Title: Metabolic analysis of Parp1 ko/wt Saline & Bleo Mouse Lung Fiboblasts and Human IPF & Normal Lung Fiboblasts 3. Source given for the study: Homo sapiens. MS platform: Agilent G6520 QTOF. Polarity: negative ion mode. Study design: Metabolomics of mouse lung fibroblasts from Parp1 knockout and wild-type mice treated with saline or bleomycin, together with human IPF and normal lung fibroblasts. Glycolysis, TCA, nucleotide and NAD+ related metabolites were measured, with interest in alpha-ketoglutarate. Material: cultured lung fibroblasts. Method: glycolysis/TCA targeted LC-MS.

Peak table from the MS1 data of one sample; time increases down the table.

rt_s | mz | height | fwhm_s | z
1727 | 292.884 | 6.5e2 | 6 | -
1728 | 176.988 | 6.2e2 | 6 | -
1728 | 150.934 | 5.5e2 | 24 | -
1729 | 234.919 | 1.0e3 | 11 | -
1729 | 248.043 | 7.2e2 | 10 | -
1729 | 339.031 | 5.5e2 | 18 | -
1730 | 1034.984 | 7.0e2 | 28 | -
1730 | 276.930 | 6.2e2 | 22 | -
1730 | 116.073 | 5.3e2 | 14 | -
1730 | 249.159 | 4.9e2 | 13 | -
1730 | 1006.984 | 4.8e2 | 10 | -
1730 | 236.177 | 4.7e2 | 9 | -
1731 | 1034.992 | 7.9e2 | 27 | -
1731 | 994.028 | 5.4e2 | 21 | -
1731 | 968.989 | 5.0e2 | 11 | -
1731 | 882.018 | 5.0e2 | 43 | -
1731 | 255.818 | 4.9e2 | 8 | -
1732 | 176.985 | 5.3e2 | 6 | -
1732 | 257.815 | 4.6e2 | 9 | -
1733 | 155.946 | 6.4e2 | 32 | -
1733 | 186.971 | 5.8e2 | 13 | -
1733 | 351.222 | 5.7e2 | 12 | -
1734 | 209.069 | 8.5e2 | 22 | -
1734 | 257.241 | 5.6e2 | 22 | -
1736 | 284.266 | 1.1e3 | 39 | -
1736 | 263.050 | 8.2e2 | 15 | -
1736 | 999.015 | 6.5e2 | 46 | -
1736 | 211.930 | 4.8e2 | 25 | -
1737 | 417.071 | 6.8e2 | 48 | -
1737 | 603.956 | 5.7e2 | 15 | -
1737 | 223.020 | 5.4e2 | 25 | -
1738 | 209.935 | 9.3e2 | 17 | -
1738 | 299.003 | 7.1e2 | 26 | -
1738 | 192.069 | 5.8e2 | 6 | -
1738 | 828.986 | 5.1e2 | 58 | -
1739 | 780.026 | 1.0e3 | 108 | -
1739 | 380.988 | 7.0e2 | 13 | -
1739 | 994.029 | 6.7e2 | 51 | -
1739 | 152.934 | 4.7e2 | 17 | -
1740 | 176.988 | 4.6e2 | 8 | -
1741 | 332.915 | 7.6e2 | 26 | -
1741 | 287.913 | 6.5e2 | 15 | -
1741 | 174.989 | 5.8e2 | 7 | -
1741 | 313.909 | 5.6e2 | 13 | -
1741 | 941.003 | 4.7e2 | 44 | -
1741 | 487.293 | 4.6e2 | 9 | -
1742 | 305.017 | 8.0e2 | 11 | -
1743 | 780.030 | 7.6e2 | 14 | -
1743 | 1046.005 | 5.5e2 | 19 | -
1744 | 423.092 | 5.4e2 | 5 | -
1744 | 136.892 | 5.0e2 | 40 | -
1745 | 969.005 | 6.2e2 | 30 | -
1745 | 272.881 | 6.1e2 | 30 | -
1745 | 286.102 | 5.2e2 | 6 | -
1746 | 347.007 | 5.6e2 | 34 | -
1746 | 1036.051 | 4.7e2 | 22 | -
1747 | 314.904 | 7.0e2 | 50 | -
1748 | 796.022 | 5.7e2 | 27 | -
1748 | 195.030 | 5.3e2 | 5 | -
1749 | 897.021 | 5.3e2 | 37 | -
1749 | 312.169 | 4.7e2 | 9 | -
1751 | 129.090 | 8.0e2 | 17 | -
1751 | 257.820 | 5.8e2 | 21 | -
1751 | 183.003 | 5.1e2 | 8 | -
1752 | 209.932 | 1.2e3 | 13 | -
1752 | 253.218 | 7.7e2 | 70 | -
1752 | 311.909 | 5.7e2 | 14 | -
1753 | 325.018 | 7.5e2 | 73 | -
1753 | 1046.011 | 5.2e2 | 21 | -
1753 | 1010.016 | 4.9e2 | 40 | -
1754 | 208.072 | 1.1e3 | 26 | -
1754 | 121.033 | 1.0e3 | 67 | -
1754 | 271.155 | 7.6e2 | 16 | -
1755 | 265.149 | 9.4e2 | 28 | -
1756 | 265.145 | 8.4e2 | 19 | -
1756 | 435.082 | 8.2e2 | 13 | -
1756 | 287.909 | 5.3e2 | 17 | -
1757 | 364.889 | 6.9e2 | 42 | -
1758 | 271.084 | 7.5e2 | 19 | -
1758 | 351.218 | 6.3e2 | 11 | -
1758 | 223.021 | 5.5e2 | 29 | -
1758 | 211.064 | 4.8e2 | 14 | -
1759 | 263.051 | 8.3e2 | 18 | -
1760 | 693.970 | 8.8e2 | 71 | -
1760 | 150.933 | 7.6e2 | 7 | -
1760 | 269.247 | 6.1e2 | 10 | -
1760 | 1043.049 | 4.6e2 | 20 | -
1761 | 305.020 | 7.5e2 | 29 | -
1762 | 219.847 | 4.6e2 | 17 | -
1763 | 281.246 | 8.8e2 | 34 | -
1764 | 177.039 | 9.7e2 | 19 | -
1764 | 253.214 | 7.4e2 | 8 | -
1764 | 325.016 | 7.2e2 | 6 | -
1766 | 209.934 | 1.1e3 | 45 | -
1766 | 249.975 | 6.8e2 | 36 | -
1767 | 417.072 | 8.4e2 | 25 | -
1767 | 271.157 | 6.9e2 | 12 | -
1767 | 332.918 | 5.0e2 | 10 | -
1767 | 286.100 | 4.8e2 | 7 | -
1768 | 312.168 | 4.6e2 | 9 | -
